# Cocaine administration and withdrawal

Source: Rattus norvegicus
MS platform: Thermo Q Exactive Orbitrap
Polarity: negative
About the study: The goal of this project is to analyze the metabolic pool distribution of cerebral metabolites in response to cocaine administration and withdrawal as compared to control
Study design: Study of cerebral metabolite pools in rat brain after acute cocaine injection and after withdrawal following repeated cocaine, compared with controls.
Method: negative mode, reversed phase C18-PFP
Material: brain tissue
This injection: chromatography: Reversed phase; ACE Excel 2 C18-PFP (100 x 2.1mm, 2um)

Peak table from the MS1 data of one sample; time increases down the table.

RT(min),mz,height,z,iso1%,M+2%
3.55,774.7,7.8e3,-,-,-
3.56,344.2,7.9e3,-,-,-
3.56,782.3,5.9e3,1,52,-
3.58,375.1,8.3e3,-,-,-
3.59,598.3,3.8e4,-,-,-
3.59,997.4,2.2e4,1,45,-
3.59,755.6,6.7e3,1,73,-
3.59,798.8,4.7e4,-,-,-
3.59,799.5,2.0e4,-,-,-
3.59,473.3,9.5e3,1,32,-
3.59,637.3,6.4e3,-,-,-
3.60,638.9,3.8e4,-,-,-
3.60,527.0,2.1e4,1,30,-
3.60,487.3,2.0e4,1,42,-
3.60,927.3,8.6e3,-,-,-
3.60,489.4,8.2e3,1,36,-
3.60,876.0,6.7e3,1,34,-
3.60,510.2,6.3e3,-,-,-
3.60,850.1,6.3e3,-,-,-
3.60,909.3,6.1e3,-,-,-
3.60,301.2,5.8e3,1,26,-
3.61,908.7,6.7e3,-,-,-
3.62,457.2,2.7e4,1,29,15
3.62,866.1,7.7e3,-,-,-
3.62,880.2,7.0e3,-,-,-
3.63,935.1,9.1e3,1,49,-
3.63,582.6,6.7e3,-,-,-
3.63,805.5,6.5e3,1,50,-
3.63,348.2,6.2e3,1,26,-
3.63,996.2,5.9e3,-,-,-
3.63,865.7,5.8e3,-,-,-
3.63,742.2,1.9e4,-,-,-
3.63,618.6,6.4e3,-,-,-
3.63,629.1,6.4e3,-,-,-
3.64,794.7,4.0e4,1,32,-
3.64,428.3,1.8e4,1,32,-
3.64,758.3,1.6e4,1,58,18
3.64,816.3,1.6e4,1,28,-
3.64,805.8,1.3e4,1,25,-
3.65,568.5,1.3e4,1,28,-
3.65,243.1,9.9e3,-,-,-
3.65,321.2,6.7e3,-,-,-
3.66,410.2,4.8e4,1,23,5
3.66,942.7,7.4e3,-,-,-
3.68,903.5,1.7e4,1,53,-
3.68,856.8,8.5e3,-,-,-
3.68,826.0,8.4e3,-,-,-
3.68,980.4,6.6e3,-,-,-
3.68,951.6,6.1e3,-,-,-
3.68,933.8,3.3e4,-,-,-
3.68,143.1,1.6e4,-,-,-
3.68,926.7,1.1e4,1,75,-
3.68,826.3,7.9e3,-,-,-
3.68,654.3,7.0e3,-,-,-
3.68,735.1,6.2e3,-,-,-
3.69,934.3,2.5e4,-,-,-
3.69,933.4,2.1e4,-,-,-
3.69,405.3,2.0e4,1,31,-
3.69,669.1,1.1e4,1,47,-
3.69,728.5,9.8e3,1,41,-
3.69,986.1,9.3e3,-,-,-
3.69,197.2,7.0e3,-,-,-
3.70,938.0,1.9e4,-,-,-
3.70,944.7,1.6e4,1,32,-
3.70,986.5,8.9e3,-,-,-
3.71,694.4,2.0e4,1,31,-
3.71,581.2,1.5e4,-,-,-
3.71,969.3,1.4e4,1,35,-
3.71,910.3,6.8e3,1,48,-
3.71,939.5,6.0e3,-,-,-
3.72,726.8,3.9e4,-,-,-
3.72,926.2,1.7e4,-,-,-
3.72,969.0,1.4e4,1,35,-
3.72,651.9,7.4e3,-,-,-
3.72,430.3,7.3e3,-,-,-
3.73,777.4,1.9e4,-,-,-
3.73,621.9,1.2e4,-,-,-
3.73,993.8,6.2e3,-,-,-
3.73,997.7,2.8e4,1,57,15
3.73,777.9,1.2e4,-,-,-
3.73,879.2,1.1e4,1,53,-
3.73,745.3,8.5e3,1,27,-
3.74,257.2,4.6e4,1,15,-
3.74,805.9,9.1e3,-,-,-
3.74,589.3,8.3e3,-,-,-
3.74,283.2,7.2e3,-,-,-
3.75,905.3,2.0e4,1,48,14
3.75,241.2,1.9e4,1,16,-
3.75,364.2,6.4e3,-,-,-
3.76,751.5,2.3e4,1,13,-
3.76,755.2,1.3e4,1,32,-
3.76,815.4,7.9e3,1,48,-
3.76,837.3,6.1e3,-,-,-
3.76,341.2,5.9e3,-,-,-
3.77,600.9,1.5e4,-,-,-
3.77,872.4,8.0e3,1,42,-
3.78,802.4,2.7e4,1,13,-
3.78,982.4,6.6e3,-,-,-
3.78,641.9,6.1e3,-,-,-
3.78,641.6,1.0e4,-,-,-
3.78,387.2,5.9e3,-,-,-
3.78,198.2,5.8e3,-,-,-
3.79,973.8,3.9e4,1,42,-
3.79,969.3,2.8e4,1,46,20
3.79,974.6,1.4e4,1,31,-
3.79,985.1,1.1e4,1,28,-
3.79,984.4,9.1e3,-,-,-
3.79,902.0,8.1e3,1,72,-
3.79,330.2,6.1e3,-,-,-
3.80,980.7,9.5e3,1,63,-
3.80,329.1,8.2e3,-,-,-
3.80,763.7,7.5e3,-,-,-
3.81,820.1,2.4e4,1,46,-
3.81,779.9,7.5e3,-,-,-
3.81,991.1,7.2e3,-,-,-
3.82,621.3,5.8e3,-,-,-
3.83,281.2,1.5e4,-,-,-
3.83,228.2,8.1e3,-,-,-
3.83,996.3,7.5e3,1,32,-
3.83,479.2,6.3e3,-,-,-
3.83,532.3,8.0e3,1,28,-
3.83,439.3,7.3e3,-,-,-
3.84,665.7,4.1e4,-,-,-
3.84,887.7,2.3e4,1,37,-
3.84,998.7,1.5e4,1,57,-
3.84,734.1,1.1e4,-,-,-
3.84,821.7,8.9e3,1,56,-
3.84,843.5,7.7e3,-,-,-
3.84,494.3,6.5e3,1,38,-
3.84,632.6,6.5e3,-,-,-
3.85,601.4,1.1e4,1,23,-
3.85,249.1,7.7e3,-,-,-
3.85,547.4,6.2e3,-,-,-
3.86,998.4,1.9e4,1,83,-
3.86,364.2,1.6e4,1,31,-
3.86,363.1,1.1e4,-,-,-
3.86,872.3,8.8e3,1,29,-
3.86,940.8,6.2e3,-,-,-
3.87,570.3,1.5e4,1,33,-
3.87,317.2,1.2e4,1,30,17
3.87,808.8,1.1e4,1,33,-
3.87,599.3,5.9e3,-,-,-
3.88,762.5,2.8e4,1,18,-
3.88,609.8,1.8e4,1,29,-
3.88,346.1,1.4e4,1,20,-
3.88,745.0,8.8e3,-,-,-
3.88,749.1,7.5e3,-,-,-
3.88,477.4,2.5e4,1,36,-
3.88,650.5,1.3e4,-,-,-
3.88,813.4,8.6e3,-,-,-
3.88,307.1,6.1e3,-,-,-
3.89,430.4,1.0e4,1,36,-
3.89,513.3,7.2e3,1,49,-
3.89,983.8,6.7e3,1,43,-
3.90,994.9,2.0e4,1,29,-
3.90,930.8,6.5e3,-,-,-
3.91,250.5,1.6e4,-,-,-
3.91,614.4,8.4e3,1,52,-
3.91,931.3,6.9e3,-,-,-
3.92,269.1,4.0e4,1,18,-
3.92,250.9,1.3e4,-,-,-
3.92,863.6,1.2e4,-,-,-
3.92,592.6,8.1e3,-,-,-
3.92,350.3,6.5e3,-,-,-
3.92,373.3,9.1e3,-,-,-
3.92,758.9,8.3e3,-,-,-
3.92,809.5,8.2e3,-,-,-
3.92,483.2,7.5e3,1,46,-
3.92,228.1,7.5e3,-,-,-
3.92,692.4,6.0e3,-,-,-
3.93,647.6,3.4e4,1,24,-
3.93,436.3,9.7e3,1,34,-
3.93,586.2,9.6e3,1,23,-
3.93,852.6,7.9e3,1,67,26
3.93,896.9,6.1e3,-,-,-
3.94,543.9,1.2e4,-,-,-
3.94,781.7,7.1e3,-,-,-
3.94,810.7,7.0e3,1,33,-
3.95,907.3,2.1e4,1,25,-
3.95,411.3,5.8e3,-,-,-
3.96,680.2,3.6e4,-,-,-
3.96,992.3,2.7e4,-,-,-
3.96,265.1,1.9e4,1,8,-
3.97,991.7,2.0e4,-,-,-
3.97,731.1,1.3e4,-,-,-
3.97,787.3,8.5e3,-,-,-
3.97,636.9,7.6e3,-,-,-
3.97,242.1,8.9e3,-,-,-
3.97,975.0,7.1e3,-,-,-
3.97,670.3,6.6e3,-,-,-
3.97,896.0,5.8e3,-,-,-
3.98,274.2,1.7e4,1,23,-
3.98,895.6,6.8e3,-,-,-
3.99,298.2,1.2e4,-,-,-
3.99,834.1,6.3e3,-,-,-
4.00,958.6,1.2e4,1,59,-
4.00,444.3,1.2e4,1,31,-
4.01,958.8,1.2e4,1,61,-
4.01,458.3,8.3e3,-,-,-
4.02,883.6,1.0e4,1,58,-
